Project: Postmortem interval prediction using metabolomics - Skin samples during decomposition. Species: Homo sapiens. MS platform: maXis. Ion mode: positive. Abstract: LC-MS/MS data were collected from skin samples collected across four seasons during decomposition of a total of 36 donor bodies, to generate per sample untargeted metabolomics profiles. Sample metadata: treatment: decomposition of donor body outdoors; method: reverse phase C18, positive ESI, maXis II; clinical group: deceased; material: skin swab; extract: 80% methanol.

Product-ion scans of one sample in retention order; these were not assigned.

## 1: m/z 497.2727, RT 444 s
M/Z        Relative
---------------------
495.3372   9999
495.2765   5243
495.2350   3026
465.3223   2595
444.1233   1622
443.1844   1837
441.2098   3703
441.1805   3135
427.3687   1675
395.2822   1675
385.1656   1513
327.2202   2567
325.1852   1730
323.2959   1460
312.1830   1730
311.2499   1757
297.2644   1757
295.2306   4677
277.2189   3244
271.2100   1513
265.2024   1811
260.1784   1460
248.1808   2378
209.1569   1702
207.0856   1730
190.1146   1460
183.1797   2648
177.0752   1999
175.1408   1865
159.1120   1757
127.0747   1702
123.1038   1595
123.0864   2324
110.1022   1702
99.0836    1460
89.0515    1999

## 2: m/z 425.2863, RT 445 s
M/Z        Relative
---------------------
425.2831   9999
423.3412   893
423.2180   1493
409.3621   507
409.3248   547
405.2312   613
395.3108   440
368.1808   720
363.3102   440
350.1890   680
339.2859   467
311.1304   600
300.2621   680
293.1211   720
277.0787   573
269.2201   653
256.2079   680
255.0591   453
238.0583   613
237.1078   507
229.0376   1080
226.1328   507
219.0893   1106
218.1810   773
215.1684   720
199.1437   493
193.1605   720
191.1733   693
180.9861   1093
165.1173   693
163.1461   693
162.9865   453
159.1102   720
153.0955   933
134.9846   1093
111.0795   826

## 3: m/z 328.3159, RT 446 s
M/Z        Relative
---------------------
328.3184   9999
326.4023   1124
326.2014   1326
325.1993   1084
311.2875   984
299.1277   1124
292.2716   903
290.2601   803
284.2475   562
143.1043   1164
92.0551    1245

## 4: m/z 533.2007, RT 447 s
M/Z        Relative
---------------------
533.2020   9999
531.3606   2568
531.3068   1218
530.3389   1954
499.3448   593
441.2648   702
440.3040   713
423.2940   527
399.2728   724
398.2747   856
397.2440   1383
375.1985   1822
375.1200   779
364.1981   527
361.2011   516
325.2119   790
309.2870   571
285.1073   516
283.0177   527
275.1343   549
251.1274   626
249.1975   560
240.1082   560
239.1347   483
238.0427   549
233.1191   527
231.1419   505
227.1660   1119
183.0958   483
132.1042   724
131.0793   593
127.0768   615
117.0842   834
117.0296   571
101.0588   1207
95.0816    538

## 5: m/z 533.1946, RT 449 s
M/Z        Relative
---------------------
531.3850   9999
531.3232   4073
531.2776   4718
495.2934   1773
494.4007   3144
483.2181   2137
426.3027   1773
413.3057   1814
406.2664   1773
376.1860   1854
375.1880   4032
375.1575   1693
333.0793   1653
318.1531   1814
313.2258   1935
307.1374   2056
305.2011   2378
303.1206   2016
301.1819   1734
296.9939   2178
294.1753   3144
283.1693   2339
273.1341   1895
265.1548   2137
261.1028   1734
249.1521   2016
239.1330   1854
207.1265   4596
180.9986   2016
180.9585   1734
173.0841   1693
163.0760   1653
161.0957   1854
117.0286   2500
116.0259   2096
96.0834    2339

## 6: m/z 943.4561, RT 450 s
M/Z        Relative
---------------------
940.6489   358
940.5143   477
729.5244   320
604.3118   358
603.3236   684
602.3182   3791
602.2173   597
601.3094   9999
546.2714   342
545.2393   385
534.2043   710
533.1647   342
528.2524   445
513.3488   477
503.3179   390
501.2774   434
499.2352   526
489.3214   320
444.1768   374
435.4077   423
435.2072   640
433.1697   347
430.3174   363
410.3130   336
398.1086   472
372.0379   342
353.1968   325
337.1051   315
315.1000   1101
251.1578   315
241.0350   531
233.1113   385
183.1148   358
163.1196   331
158.1088   369
109.1014   417

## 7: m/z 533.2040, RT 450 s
M/Z        Relative
---------------------
533.1982   9999
531.3903   4787
531.3480   6000
530.3595   5048
530.2827   1070
523.3378   1293
434.3397   1172
414.1851   1252
397.2672   1656
375.2082   2303
366.0909   1152
355.2088   1030
353.0674   1010
325.1932   1070
321.2341   1131
317.0753   1313
298.2329   1070
278.2595   1091
261.1644   1212
256.2208   1535
253.1021   1070
251.1422   1091
239.1385   1192
235.1465   1293
235.1104   1050
229.1584   1474
222.0989   1172
207.1293   1333
197.0534   1050
164.0831   1192
163.0749   1677
154.1736   1394
145.0547   1091
133.0929   1192
117.0252   1919
101.0665   1413

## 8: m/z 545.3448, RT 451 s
M/Z        Relative
---------------------
545.3420   9999
543.4130   4182
543.3417   3386
543.2910   4143
513.4007   2032
471.3389   2829
366.1161   2112
337.1056   6772
325.1472   2071
321.2419   2151
313.2758   2112
313.2499   2907
313.2086   2629
289.1818   2470
271.1712   2231
269.2293   1992
262.1118   2590
250.1200   2829
233.1156   3466
233.0709   3706
231.1240   2191
227.1565   2470
223.0872   2749
217.1148   2949
201.1189   2270
192.1796   2112
173.1312   2749
167.1135   2311
155.0703   2470
139.0355   2710
123.0406   4262
121.0512   2749
112.1160   2032
107.0883   3227
95.0887    2151
95.0512    2032

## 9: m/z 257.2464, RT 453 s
M/Z        Relative
---------------------
257.2441   9999
237.2191   872
223.1675   889
220.2037   688
181.1582   939
179.1132   856
139.1085   923
122.0944   1376
118.0938   1124
117.0915   856
104.0628   889
103.0789   1040

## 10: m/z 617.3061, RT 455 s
M/Z        Relative
---------------------
617.3046   9999
615.4002   298
614.4229   171
562.2482   480
561.2473   560
545.2380   258
543.2397   429
515.2311   458
487.1782   309
417.1120   192
396.3044   176
389.1709   669
370.2688   168
351.1397   195
333.1000   330
331.0864   541
319.1926   197
317.1879   256
316.0842   389
315.0990   2459
289.1174   258
275.0297   586
270.1390   296
269.1331   1514
259.0325   496
251.1303   224
245.1509   168
236.1085   168
231.0281   176
195.0636   192
180.1026   179
179.0703   794
179.0435   202
177.0268   344
137.0377   165
81.0727    173

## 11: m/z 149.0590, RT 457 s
M/Z        Relative
---------------------
149.0598   9999
105.0192   2240

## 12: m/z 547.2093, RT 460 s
M/Z        Relative
---------------------
545.4385   4568
545.3516   9999
544.3179   2112
507.2269   2544
487.2975   2155
469.3362   2586
447.3506   2112
416.2961   3060
415.3176   2112
390.2360   3404
390.2037   3103
389.2157   3923
375.2669   2413
375.1799   2026
368.2710   2457
343.2925   2975
337.1100   9482
337.0539   5130
319.1814   2672
283.1870   2887
269.2551   2371
247.1402   3060
233.1791   2802
233.0865   2112
224.1343   2070
215.1353   2199
211.1030   2155
180.1426   2717
173.1299   2070
163.0642   2155
141.0831   2802
135.1192   2328
123.1050   1983
123.0307   2070
117.0264   2371
95.0907    3449
